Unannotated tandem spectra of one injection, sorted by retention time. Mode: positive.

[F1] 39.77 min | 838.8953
strong (>30%): 81.031 99.080 101.059 103.075 115.076 117.091 549.360 607.403 709.470 838.898

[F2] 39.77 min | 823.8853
strong (>30%): 99.080 101.060 103.076 115.075 117.091 491.319 549.361 607.404 651.428 823.884

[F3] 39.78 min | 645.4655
strong (>30%): 577.480 578.483
medium (5-30%): 81.031 90.976 99.080 117.091 579.488
weak (<5%): 89.061 389.251 477.304

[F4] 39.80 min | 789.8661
strong (>30%): 789.864
medium (5-30%): 81.031 99.080 101.060 103.075 117.091 491.319 607.403 665.444 723.486

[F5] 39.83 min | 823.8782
strong (>30%): 81.031 99.081 103.076 115.075 117.091 433.277 549.362 607.403 665.445 723.485

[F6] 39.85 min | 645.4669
strong (>30%): 577.480 578.484
medium (5-30%): 90.977 579.486
weak (<5%): 59.049 81.031 103.076 117.091 321.240 580.490

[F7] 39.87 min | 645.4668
strong (>30%): 577.480 578.484
medium (5-30%): 90.977 579.487
weak (<5%): 81.031 89.059 299.259 375.234 419.263 549.362

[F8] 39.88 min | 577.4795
strong (>30%): 575.412 577.481
medium (5-30%): 242.924 300.262 301.210 313.274 507.363 508.369 539.424 575.498

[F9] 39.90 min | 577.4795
strong (>30%): 577.483
medium (5-30%): 81.030 101.070 115.087 263.981 325.213 507.365 574.418 575.412 575.508

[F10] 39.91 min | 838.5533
strong (>30%): 81.031 99.080 101.060 103.075 115.075 117.091 838.562
medium (5-30%): 491.319 651.428 665.444

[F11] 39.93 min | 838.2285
strong (>30%): 81.031 99.080 101.060 103.075 115.075 117.091 491.319 607.401 665.445 838.227

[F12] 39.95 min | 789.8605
strong (>30%): 117.091 789.865
medium (5-30%): 81.031 89.060 99.080 103.075 115.075 447.293 549.362 665.446

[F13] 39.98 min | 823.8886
strong (>30%): 81.031 99.081 101.060 103.075 115.075 117.091 593.388 607.402 651.428 823.888

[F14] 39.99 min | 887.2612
strong (>30%): 81.031 99.080 101.060 103.075 115.075 117.091 321.061 549.362 607.403 651.431

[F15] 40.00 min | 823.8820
strong (>30%): 99.081 103.075 115.075 117.091 433.278 549.361 593.388 607.402 665.444 823.887

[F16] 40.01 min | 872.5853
strong (>30%): 59.049 99.080 101.060 103.075 115.075 117.091 491.320 535.345 549.361 607.401

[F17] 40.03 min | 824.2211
strong (>30%): 81.031 99.081 101.060 103.075 115.076 117.091 549.359 607.402 665.444 723.486

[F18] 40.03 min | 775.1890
strong (>30%): 81.031 99.080 103.075 115.075 117.091 433.277 447.293 505.334 549.360 563.375

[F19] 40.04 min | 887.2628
strong (>30%): 89.060 99.080 101.060 103.075 115.075 117.091 491.321 549.361 593.386 651.429

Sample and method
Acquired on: maXis
Study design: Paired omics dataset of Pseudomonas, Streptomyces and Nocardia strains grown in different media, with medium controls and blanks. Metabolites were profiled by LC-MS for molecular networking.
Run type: blank
Data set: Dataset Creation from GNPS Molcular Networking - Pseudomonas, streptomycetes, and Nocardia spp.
